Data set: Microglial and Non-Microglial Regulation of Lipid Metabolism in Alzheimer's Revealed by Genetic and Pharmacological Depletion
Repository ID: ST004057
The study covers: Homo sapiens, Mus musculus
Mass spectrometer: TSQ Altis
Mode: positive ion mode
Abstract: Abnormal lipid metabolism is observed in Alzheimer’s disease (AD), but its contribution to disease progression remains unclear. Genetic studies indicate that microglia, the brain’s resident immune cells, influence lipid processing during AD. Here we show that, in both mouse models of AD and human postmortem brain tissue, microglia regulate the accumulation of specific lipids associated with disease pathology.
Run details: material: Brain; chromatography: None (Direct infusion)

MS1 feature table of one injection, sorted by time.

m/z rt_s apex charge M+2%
877.5 56 1.1e6 - -
876.2 56 1.1e6 - -
875.5 56 7.9e5 - -
874.9 56 7.4e5 - -
599.1 56 5.8e5 - -
917.5 56 4.9e5 - -
715.2 56 4.6e5 - -
934.6 56 4.2e5 - -
987.6 56 3.7e5 - -
981.4 57 6.6e5 - -
733.1 57 4.6e5 - -
656.1 57 4.3e5 - -
864.2 57 4.3e5 - -
672.9 57 4.2e5 - -
973.5 57 4.1e5 1 -
939.8 57 3.9e5 - -
979.8 57 3.9e5 - -
522.3 57 1.4e6 - -
753.4 57 9.1e5 - -
554.2 57 8.9e5 - -
643.4 57 7.2e5 - -
527.0 57 7.1e5 - -
599.5 57 6.3e5 - -
685.6 57 6.1e5 - -
642.6 57 5.6e5 - -
912.0 57 5.0e5 - -
686.5 57 4.9e5 - -
979.5 57 4.8e5 - -
898.5 57 4.5e5 - -
886.5 57 4.1e5 - -
866.9 57 3.7e5 - -
867.8 57 3.7e5 - -
553.2 58 1.8e6 1 -
549.2 58 1.4e6 - -
602.3 58 8.0e5 - -
536.3 58 6.9e5 - -
674.4 58 6.7e5 - -
846.5 58 5.4e5 - -
777.2 58 5.4e5 - -
614.8 58 4.9e5 - -
942.7 58 4.4e5 - -
981.7 58 4.2e5 - -
643.0 58 3.7e5 - -
559.3 58 1.3e6 - -
552.4 58 8.6e5 - -
780.0 58 7.6e5 - -
580.3 58 7.5e5 - -
802.7 58 6.1e5 - -
673.4 58 6.1e5 - -
648.6 58 5.7e5 - -
918.5 58 4.1e5 - -
908.2 58 3.6e5 1 -
990.2 58 3.6e5 - -
701.2 59 9.8e5 - -
891.5 59 8.3e5 - -
581.3 59 8.3e5 - -
727.4 59 7.1e5 - -
730.2 59 6.1e5 - -
728.2 59 5.6e5 - -
719.9 59 4.3e5 - -
646.6 59 4.1e5 - -
869.0 59 3.8e5 - -
614.4 59 8.6e5 - -
859.6 59 7.8e5 - -
861.8 59 6.0e5 - -
833.0 59 5.7e5 - -
612.1 59 4.8e5 - -
913.5 59 4.3e5 - -
927.8 59 4.3e5 - -
665.1 59 4.1e5 - -
863.5 59 4.0e5 - -
654.9 59 3.9e5 - -
857.8 59 3.9e5 - -
911.1 59 3.8e5 - -
918.4 59 3.7e5 - -
833.5 60 1.1e6 - -
691.5 60 8.5e5 - -
641.3 60 7.3e5 - -
719.2 60 7.1e5 - -
558.3 60 6.8e5 - -
709.2 60 5.4e5 - -
827.9 60 4.4e5 - -
905.6 60 3.7e5 - -
923.0 60 3.7e5 - -
856.8 60 3.6e5 - -
954.7 60 5.5e5 - -
820.8 60 5.1e5 - -
758.0 60 4.8e5 - -
887.7 60 4.1e5 - -
976.5 60 3.9e5 - -
940.3 60 3.6e5 - -
989.7 60 3.6e5 - -
892.5 301 9.7e5 - -
747.8 301 3.8e5 - -
864.5 302 5.4e5 - -
823.2 302 4.8e5 - -
890.3 303 3.6e5 - -
727.7 305 4.0e5 - -
846.8 305 3.8e5 - -
938.5 307 4.9e5 - -
761.8 307 3.6e5 - -
895.4 307 4.2e5 - -
685.6 307 3.6e5 - -
691.0 308 4.1e5 - -
937.5 308 3.6e5 - -
870.4 309 5.9e5 1 -
889.5 310 7.6e5 1 -
888.5 310 7.4e5 - -
889.1 310 4.0e5 - -
837.1 311 3.5e5 - -
660.6 311 4.3e5 - -
650.5 311 4.2e5 - -
811.5 313 7.5e5 - -
640.5 313 5.0e5 - -
654.9 313 4.6e5 - -
845.6 314 3.7e5 - -
689.4 315 6.7e5 - -
897.5 316 3.7e5 - -
887.5 317 4.2e5 - -
901.8 318 5.4e5 - -
777.8 318 4.2e5 - -
625.6 319 4.4e5 - -
731.0 319 4.0e5 - -
908.4 319 7.5e5 - -
867.3 319 4.4e5 - -
844.5 320 7.2e5 - -
846.6 320 5.5e5 - -
749.1 320 4.5e5 - -
731.7 320 3.7e5 - -
624.9 321 5.2e5 - -
721.6 321 5.1e5 - -
602.9 322 5.2e5 - -
860.1 323 4.4e5 - -
659.2 323 3.8e5 - -
615.7 323 3.7e5 - -
673.4 324 5.0e5 - -
917.5 325 5.3e5 - -
709.5 325 4.3e5 - -
716.3 326 4.1e5 - -
960.7 326 3.8e5 - -
852.2 327 3.9e5 - -
752.6 327 5.7e5 - -
614.4 327 4.6e5 - -
685.5 327 3.9e5 - -
661.5 328 5.7e5 - -
656.3 328 4.6e5 - -
871.2 328 3.6e5 - -
955.5 330 7.9e5 1 -
993.6 332 4.2e5 - -
641.1 332 3.8e5 - -
826.5 333 1.2e6 - -
617.6 333 5.0e5 - -
901.9 333 4.3e5 - -
918.5 333 4.2e5 1 -
857.1 333 3.9e5 - -
869.4 334 4.8e5 - -
830.1 334 3.8e5 - -
996.5 335 6.8e5 - -
624.3 335 5.4e5 - -
878.6 336 6.1e5 - -
909.1 336 4.2e5 - -
928.3 336 4.0e5 - -
826.2 336 3.9e5 - -
747.4 337 7.5e5 - -
601.0 337 5.1e5 - -
667.2 337 4.1e5 - -
631.8 337 3.9e5 - -
916.6 337 3.6e5 - -
663.7 338 4.0e5 - -
715.8 338 3.5e5 1 -
923.3 338 3.5e5 - -
978.4 339 6.5e5 - -
745.8 339 4.5e5 - -
836.2 339 3.8e5 - -
614.2 339 3.9e5 - -
641.0 339 3.6e5 - -
829.5 340 6.6e5 - -
705.6 340 5.3e5 - -
958.6 340 5.1e5 - -
621.3 340 4.1e5 - -
619.0 340 3.6e5 - -
959.5 341 1.0e6 - -
716.4 341 7.1e5 1 -
719.6 341 4.1e5 - -
662.5 342 4.3e5 - -
757.7 342 3.9e5 - -
891.2 342 3.7e5 - -
674.1 343 4.2e5 - -
688.9 343 3.5e5 - -
654.8 343 3.5e5 - -
730.3 343 5.1e5 1 -
642.4 343 4.0e5 - -
666.0 343 3.9e5 - -
904.8 343 3.8e5 - -
976.3 343 3.8e5 - -
736.5 344 1.6e6 - -
890.1 344 3.6e5 - -
687.7 345 3.6e5 - -
886.5 346 3.5e5 - -
969.8 347 5.9e5 1 -
